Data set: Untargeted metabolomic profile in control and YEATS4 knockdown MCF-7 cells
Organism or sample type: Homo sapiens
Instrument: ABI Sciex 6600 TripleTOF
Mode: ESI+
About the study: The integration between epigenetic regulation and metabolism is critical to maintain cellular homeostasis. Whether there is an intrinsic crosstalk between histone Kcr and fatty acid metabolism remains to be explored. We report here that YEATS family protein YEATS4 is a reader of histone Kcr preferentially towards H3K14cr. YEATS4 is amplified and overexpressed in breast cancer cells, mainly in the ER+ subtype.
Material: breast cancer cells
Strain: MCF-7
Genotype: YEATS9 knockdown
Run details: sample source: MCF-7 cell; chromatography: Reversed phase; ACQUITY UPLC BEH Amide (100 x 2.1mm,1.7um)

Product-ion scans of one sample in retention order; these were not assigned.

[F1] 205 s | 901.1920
57.917 -> 8 / 134.909 -> 8 / 167.837 -> 8 / 265.166 -> 8 / 286.938 -> 8 / 301.338 -> 8 / 322.699 -> 8 / 323.032 -> 8 / 402.297 -> 8 / 409.898 -> 8 / 421.676 -> 8 / 437.512 -> 8 / 477.774 -> 8 / 488.291 -> 8 / 568.331 -> 17 / 575.533 -> 17 / 633.105 -> 33 / 865.206 -> 100

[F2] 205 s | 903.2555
64.080 -> 7 / 203.248 -> 7 / 258.207 -> 7 / 415.293 -> 7 / 531.394 -> 7 / 575.537 -> 7 / 577.565 -> 7 / 633.123 -> 7 / 635.172 -> 34 / 644.154 -> 7 / 711.205 -> 7 / 765.985 -> 7 / 778.459 -> 7 / 811.440 -> 7 / 843.240 -> 100 / 856.288 -> 7 / 865.227 -> 14 / 867.088 -> 7

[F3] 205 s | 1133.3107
47.029 -> 14 / 51.036 -> 14 / 61.087 -> 14 / 67.040 -> 14 / 96.947 -> 14 / 172.160 -> 14 / 178.810 -> 14 / 291.078 -> 14 / 373.208 -> 14 / 459.771 -> 27 / 574.239 -> 14 / 599.001 -> 14 / 635.094 -> 14 / 843.264 -> 27 / 865.219 -> 100 / 999.268 -> 27 / 999.770 -> 27 / 1133.314 -> 27

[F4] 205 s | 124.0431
42.036 -> 32 / 53.042 -> 17 / 78.036 -> 100 / 79.046 -> 8 / 80.053 -> 89 / 83.003 -> 7 / 106.031 -> 10 / 124.044 -> 30

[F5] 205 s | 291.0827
159.034 -> 100

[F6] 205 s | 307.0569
159.033 -> 100 / 175.006 -> 20 / 225.018 -> 10

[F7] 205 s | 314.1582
137.049 -> 100

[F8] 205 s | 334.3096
137.049 -> 100 / 280.278 -> 5

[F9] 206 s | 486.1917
93.110 -> 7 / 97.914 -> 7 / 137.051 -> 37 / 145.081 -> 68 / 147.056 -> 7 / 157.077 -> 15 / 218.102 -> 100 / 243.092 -> 7 / 256.138 -> 7 / 298.245 -> 7 / 302.691 -> 6 / 302.955 -> 6 / 303.161 -> 6 / 311.081 -> 7 / 316.311 -> 7 / 358.958 -> 7 / 368.062 -> 7 / 384.985 -> 7

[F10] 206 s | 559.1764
159.033 -> 29 / 291.083 -> 100

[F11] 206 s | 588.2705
159.033 -> 18 / 291.083 -> 100

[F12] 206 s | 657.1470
44.979 -> 14 / 50.008 -> 14 / 129.165 -> 14 / 159.036 -> 14 / 244.187 -> 14 / 257.000 -> 14 / 271.017 -> 14 / 291.073 -> 42 / 307.064 -> 14 / 314.915 -> 14 / 329.011 -> 14 / 333.017 -> 28 / 364.829 -> 14 / 389.060 -> 100 / 393.043 -> 28 / 465.083 -> 42 / 597.138 -> 42 / 641.475 -> 28

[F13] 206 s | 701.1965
132.048 -> 50 / 159.034 -> 50 / 225.239 -> 50 / 258.977 -> 50 / 291.090 -> 50 / 298.126 -> 50 / 300.792 -> 50 / 316.748 -> 50 / 320.675 -> 50 / 369.101 -> 50 / 376.673 -> 50 / 389.041 -> 50 / 433.091 -> 50 / 434.876 -> 50 / 435.102 -> 100 / 438.130 -> 50 / 599.029 -> 100 / 641.169 -> 100

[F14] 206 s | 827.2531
68.096 -> 25 / 72.967 -> 25 / 155.894 -> 25 / 172.018 -> 25 / 178.892 -> 25 / 217.895 -> 25 / 228.085 -> 25 / 267.227 -> 25 / 286.923 -> 25 / 295.074 -> 25 / 303.824 -> 25 / 313.881 -> 25 / 324.975 -> 25 / 339.928 -> 25 / 427.107 -> 25 / 559.161 -> 50 / 612.025 -> 50 / 827.245 -> 100

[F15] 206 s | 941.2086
71.047 -> 13 / 221.189 -> 13 / 229.254 -> 13 / 291.887 -> 13 / 316.298 -> 13 / 331.276 -> 13 / 341.290 -> 13 / 355.870 -> 13 / 484.989 -> 13 / 554.138 -> 13 / 626.306 -> 13 / 656.342 -> 13 / 670.492 -> 13 / 673.155 -> 26 / 716.733 -> 13 / 749.155 -> 26 / 881.136 -> 26 / 941.198 -> 100

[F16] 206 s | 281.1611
55.054 -> 20 / 57.073 -> 40 / 60.066 -> 20 / 72.083 -> 40 / 96.049 -> 20 / 121.087 -> 20 / 136.067 -> 80 / 149.029 -> 40 / 150.033 -> 40 / 151.036 -> 60 / 151.809 -> 20 / 152.085 -> 20 / 153.098 -> 20 / 155.112 -> 40 / 158.969 -> 20 / 186.087 -> 20 / 198.985 -> 100 / 263.194 -> 40

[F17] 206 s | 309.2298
40.961 -> 100 / 110.060 -> 8 / 136.077 -> 12 / 152.078 -> 8 / 154.103 -> 8 / 183.000 -> 8 / 227.016 -> 8

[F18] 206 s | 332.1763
159.032 -> 100 / 291.085 -> 5

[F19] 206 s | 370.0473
44.046 -> 11 / 57.035 -> 11 / 59.065 -> 11 / 60.055 -> 21 / 102.070 -> 100 / 121.135 -> 11 / 128.010 -> 11 / 136.069 -> 11 / 137.049 -> 57 / 144.906 -> 11 / 159.029 -> 42 / 169.076 -> 11 / 196.991 -> 32 / 226.248 -> 21 / 234.991 -> 11 / 237.996 -> 42 / 241.163 -> 11 / 243.039 -> 21

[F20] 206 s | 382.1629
86.074 -> 5 / 114.071 -> 100 / 137.051 -> 43 / 138.061 -> 5 / 182.088 -> 5 / 198.979 -> 5 / 256.972 -> 5

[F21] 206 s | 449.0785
59.051 -> 10 / 99.056 -> 10 / 114.071 -> 10 / 119.116 -> 10 / 136.079 -> 10 / 137.046 -> 20 / 159.032 -> 73 / 171.119 -> 10 / 180.854 -> 10 / 219.761 -> 10 / 229.798 -> 10 / 247.034 -> 20 / 248.919 -> 10 / 251.010 -> 10 / 257.008 -> 79 / 291.082 -> 100 / 317.015 -> 20 / 389.057 -> 20

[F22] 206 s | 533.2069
89.059 -> 7 / 136.065 -> 52 / 137.047 -> 27 / 143.016 -> 7 / 159.034 -> 13 / 178.090 -> 7 / 179.114 -> 7 / 202.911 -> 7 / 207.756 -> 7 / 217.090 -> 51 / 221.109 -> 7 / 235.114 -> 13 / 247.100 -> 20 / 257.004 -> 7 / 265.115 -> 100 / 272.094 -> 7 / 281.127 -> 7 / 291.094 -> 13

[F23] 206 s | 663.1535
67.070 -> 25 / 120.845 -> 25 / 144.019 -> 25 / 146.028 -> 25 / 159.032 -> 50 / 187.841 -> 25 / 217.094 -> 25 / 261.130 -> 25 / 265.122 -> 50 / 291.082 -> 75 / 293.208 -> 25 / 351.069 -> 25 / 357.871 -> 25 / 395.056 -> 100 / 400.311 -> 25 / 411.692 -> 25 / 533.299 -> 50 / 607.418 -> 50

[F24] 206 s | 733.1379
184.081 -> 50 / 192.048 -> 25 / 219.053 -> 25 / 257.056 -> 25 / 262.838 -> 25 / 266.983 -> 25 / 405.009 -> 25 / 427.028 -> 25 / 428.024 -> 25 / 481.063 -> 25 / 487.058 -> 25 / 512.616 -> 25 / 541.058 -> 100 / 542.062 -> 25 / 542.255 -> 25 / 559.087 -> 25 / 563.309 -> 25 / 673.110 -> 100

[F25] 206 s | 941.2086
62.084 -> 16 / 65.090 -> 16 / 131.057 -> 16 / 181.929 -> 33 / 184.077 -> 33 / 224.844 -> 16 / 239.857 -> 16 / 244.826 -> 16 / 339.332 -> 16 / 353.292 -> 16 / 402.257 -> 16 / 435.351 -> 16 / 481.673 -> 16 / 590.654 -> 16 / 673.132 -> 33 / 694.060 -> 16 / 881.177 -> 49 / 941.196 -> 100

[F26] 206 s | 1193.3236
180.816 -> 50 / 191.093 -> 50 / 193.197 -> 50 / 218.106 -> 50 / 225.007 -> 50 / 230.899 -> 50 / 259.991 -> 50 / 291.085 -> 50 / 306.682 -> 50 / 308.017 -> 50 / 314.209 -> 50 / 321.800 -> 50 / 331.262 -> 50 / 333.181 -> 50 / 354.887 -> 50 / 1133.312 -> 100 / 1163.262 -> 100 / 1193.311 -> 100

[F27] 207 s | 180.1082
43.007 -> 7 / 45.035 -> 7 / 56.968 -> 21 / 69.035 -> 7 / 80.049 -> 7 / 92.087 -> 7 / 93.061 -> 35 / 94.068 -> 14 / 96.051 -> 7 / 106.069 -> 7 / 108.084 -> 100 / 120.083 -> 7 / 121.086 -> 7 / 134.102 -> 21 / 137.113 -> 28 / 164.079 -> 14 / 165.086 -> 28 / 180.112 -> 35

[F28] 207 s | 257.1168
98.978 -> 100 / 154.935 -> 8

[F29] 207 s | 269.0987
137.051 -> 100

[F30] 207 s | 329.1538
137.051 -> 100

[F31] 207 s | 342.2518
59.062 -> 6 / 60.063 -> 12 / 70.067 -> 61 / 73.079 -> 29 / 74.099 -> 100 / 86.100 -> 23 / 98.982 -> 17 / 132.113 -> 6 / 137.051 -> 56 / 183.158 -> 23 / 198.979 -> 6 / 207.089 -> 6 / 211.153 -> 12 / 214.954 -> 6 / 215.922 -> 6 / 218.012 -> 6 / 229.168 -> 17 / 240.997 -> 46

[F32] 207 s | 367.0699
98.976 -> 18 / 99.095 -> 7 / 137.047 -> 11 / 174.996 -> 24 / 176.147 -> 7 / 235.022 -> 100 / 244.166 -> 7

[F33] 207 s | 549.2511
43.015 -> 15 / 99.092 -> 15 / 136.067 -> 15 / 137.051 -> 61 / 151.889 -> 15 / 175.011 -> 15 / 193.015 -> 15 / 230.907 -> 15 / 235.022 -> 100 / 281.115 -> 15 / 337.856 -> 15 / 368.083 -> 15 / 375.968 -> 15 / 394.010 -> 15 / 420.980 -> 15 / 425.328 -> 15 / 460.701 -> 15 / 494.690 -> 30

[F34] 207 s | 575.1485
175.007 -> 5 / 307.056 -> 100

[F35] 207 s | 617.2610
175.003 -> 8 / 291.085 -> 8 / 307.056 -> 100 / 617.253 -> 25

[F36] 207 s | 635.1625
83.050 -> 7 / 88.948 -> 7 / 123.917 -> 7 / 197.228 -> 7 / 201.957 -> 7 / 234.296 -> 7 / 235.019 -> 74 / 247.021 -> 7 / 253.029 -> 7 / 307.058 -> 14 / 311.041 -> 36 / 367.070 -> 100 / 385.081 -> 14 / 443.088 -> 59 / 503.061 -> 14 / 575.151 -> 14 / 623.094 -> 14 / 635.160 -> 36

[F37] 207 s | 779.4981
71.058 -> 25 / 152.968 -> 25 / 160.977 -> 25 / 177.111 -> 50 / 184.081 -> 75 / 193.010 -> 25 / 194.977 -> 25 / 235.011 -> 75 / 235.942 -> 25 / 238.846 -> 25 / 246.846 -> 25 / 254.314 -> 25 / 257.746 -> 25 / 367.070 -> 75 / 419.082 -> 50 / 443.091 -> 75 / 701.522 -> 100 / 735.530 -> 75

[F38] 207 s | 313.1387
45.046 -> 14 / 137.049 -> 100 / 149.029 -> 5 / 181.015 -> 17

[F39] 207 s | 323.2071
98.978 -> 51 / 104.996 -> 5 / 137.046 -> 7 / 240.997 -> 100 / 259.004 -> 12

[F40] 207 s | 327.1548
42.035 -> 7 / 59.062 -> 100 / 98.987 -> 5 / 137.051 -> 5

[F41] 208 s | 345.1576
59.061 -> 90 / 98.986 -> 29 / 104.995 -> 36 / 119.055 -> 15 / 130.935 -> 15 / 136.079 -> 100 / 137.053 -> 15 / 138.053 -> 22 / 162.054 -> 15 / 165.061 -> 15 / 174.998 -> 15 / 198.995 -> 15 / 218.958 -> 15 / 235.995 -> 15 / 244.013 -> 15 / 300.146 -> 15 / 327.114 -> 15 / 328.083 -> 22

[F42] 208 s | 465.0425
86.107 -> 16 / 90.076 -> 16 / 98.070 -> 16 / 104.999 -> 16 / 121.992 -> 16 / 136.080 -> 16 / 137.044 -> 16 / 163.060 -> 32 / 166.090 -> 32 / 197.082 -> 32 / 207.202 -> 32 / 307.056 -> 48 / 323.012 -> 32 / 332.999 -> 100 / 351.011 -> 32 / 383.068 -> 32 / 405.010 -> 48 / 430.109 -> 32

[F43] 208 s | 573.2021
59.060 -> 40 / 132.912 -> 20 / 137.046 -> 20 / 139.153 -> 20 / 159.027 -> 20 / 162.069 -> 20 / 179.061 -> 20 / 180.841 -> 20 / 185.170 -> 20 / 194.944 -> 20 / 217.067 -> 20 / 246.024 -> 20 / 247.961 -> 20 / 291.068 -> 40 / 305.106 -> 100 / 406.459 -> 40 / 414.969 -> 60 / 470.924 -> 40

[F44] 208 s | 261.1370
60.045 -> 20 / 68.050 -> 13 / 76.023 -> 13 / 85.030 -> 60 / 86.009 -> 34 / 86.989 -> 13 / 93.074 -> 20 / 95.089 -> 20 / 97.017 -> 13 / 98.979 -> 100 / 99.980 -> 27 / 100.085 -> 13 / 102.977 -> 13 / 118.097 -> 13 / 122.103 -> 13 / 132.016 -> 84 / 137.048 -> 20 / 181.075 -> 20

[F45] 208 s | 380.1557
86.034 -> 7 / 98.979 -> 7 / 112.064 -> 100 / 137.048 -> 85 / 143.851 -> 7 / 180.987 -> 11 / 214.961 -> 7 / 256.187 -> 7 / 256.970 -> 83

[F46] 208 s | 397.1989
84.083 -> 15 / 129.108 -> 58 / 137.051 -> 100

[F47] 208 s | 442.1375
159.031 -> 41 / 174.044 -> 100 / 291.083 -> 22

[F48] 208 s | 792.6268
159.029 -> 43 / 160.840 -> 14 / 172.200 -> 14 / 174.044 -> 72 / 177.972 -> 14 / 181.123 -> 14 / 192.165 -> 14 / 206.909 -> 14 / 226.166 -> 14 / 230.756 -> 14 / 244.771 -> 14 / 247.801 -> 14 / 291.080 -> 29 / 380.122 -> 29 / 512.171 -> 29 / 607.579 -> 29 / 788.501 -> 29 / 792.622 -> 100

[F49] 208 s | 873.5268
156.187 -> 7 / 180.985 -> 7 / 188.958 -> 7 / 201.080 -> 7 / 214.117 -> 7 / 220.798 -> 7 / 224.988 -> 7 / 228.010 -> 7 / 245.838 -> 7 / 256.054 -> 7 / 266.891 -> 7 / 288.148 -> 7 / 291.289 -> 7 / 299.306 -> 7 / 547.501 -> 100 / 604.365 -> 14 / 792.611 -> 14 / 873.531 -> 14

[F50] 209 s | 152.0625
43.030 -> 7 / 55.030 -> 8 / 80.025 -> 4 / 82.041 -> 8 / 107.036 -> 6 / 110.038 -> 49 / 134.050 -> 4 / 135.035 -> 100 / 152.059 -> 14

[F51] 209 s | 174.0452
53.013 -> 12 / 55.029 -> 12 / 70.067 -> 6 / 72.043 -> 12 / 80.022 -> 12 / 82.043 -> 18 / 84.083 -> 6 / 97.044 -> 12 / 107.035 -> 12 / 108.059 -> 6 / 109.058 -> 6 / 110.038 -> 52 / 112.924 -> 6 / 118.158 -> 12 / 128.102 -> 6 / 130.071 -> 52 / 135.038 -> 100 / 152.064 -> 12

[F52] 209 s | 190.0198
59.980 -> 50 / 67.036 -> 43 / 68.047 -> 43 / 68.914 -> 43 / 69.921 -> 43 / 72.086 -> 43 / 75.102 -> 43 / 120.928 -> 43 / 127.108 -> 43 / 128.016 -> 43 / 128.844 -> 43 / 129.846 -> 43 / 130.066 -> 43 / 130.894 -> 50 / 133.080 -> 100 / 143.992 -> 50 / 146.972 -> 50 / 156.050 -> 50

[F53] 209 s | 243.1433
41.042 -> 10 / 44.051 -> 10 / 49.047 -> 10 / 51.909 -> 10 / 56.048 -> 10 / 82.987 -> 10 / 84.048 -> 100 / 86.098 -> 82 / 96.049 -> 10 / 98.049 -> 10 / 98.976 -> 48 / 99.970 -> 10 / 100.974 -> 29 / 102.975 -> 19 / 109.068 -> 10 / 112.050 -> 10 / 117.854 -> 10 / 132.111 -> 19

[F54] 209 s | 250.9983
59.053 -> 10 / 65.038 -> 10 / 69.054 -> 10 / 72.974 -> 10 / 82.069 -> 10 / 84.047 -> 10 / 98.979 -> 10 / 105.036 -> 10 / 110.036 -> 10 / 122.096 -> 10 / 130.074 -> 20 / 137.140 -> 10 / 152.067 -> 10 / 159.072 -> 10 / 160.958 -> 10 / 190.003 -> 10 / 196.972 -> 30 / 223.988 -> 100

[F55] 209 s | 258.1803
54.985 -> 5 / 85.030 -> 68 / 98.976 -> 100 / 99.984 -> 5 / 144.110 -> 5 / 172.953 -> 5 / 223.988 -> 5

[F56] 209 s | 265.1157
82.029 -> 27 / 84.047 -> 6 / 112.043 -> 10 / 136.065 -> 100 / 148.066 -> 11 / 177.071 -> 6 / 178.075 -> 17 / 217.092 -> 6

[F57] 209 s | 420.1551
110.039 -> 5 / 135.033 -> 5 / 137.049 -> 100 / 152.060 -> 33 / 159.036 -> 5

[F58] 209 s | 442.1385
159.031 -> 35 / 174.046 -> 100 / 291.082 -> 16

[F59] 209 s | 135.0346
43.030 -> 86 / 44.038 -> 86 / 45.040 -> 86 / 45.947 -> 86 / 52.047 -> 86 / 53.017 -> 100 / 56.077 -> 86 / 57.916 -> 86 / 62.023 -> 86 / 64.001 -> 86 / 65.046 -> 86 / 67.031 -> 86 / 69.966 -> 86 / 70.956 -> 86 / 75.903 -> 86 / 77.039 -> 100 / 93.050 -> 100 / 107.052 -> 100

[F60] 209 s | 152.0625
43.030 -> 6 / 55.030 -> 5 / 110.039 -> 39 / 135.035 -> 100 / 152.062 -> 12
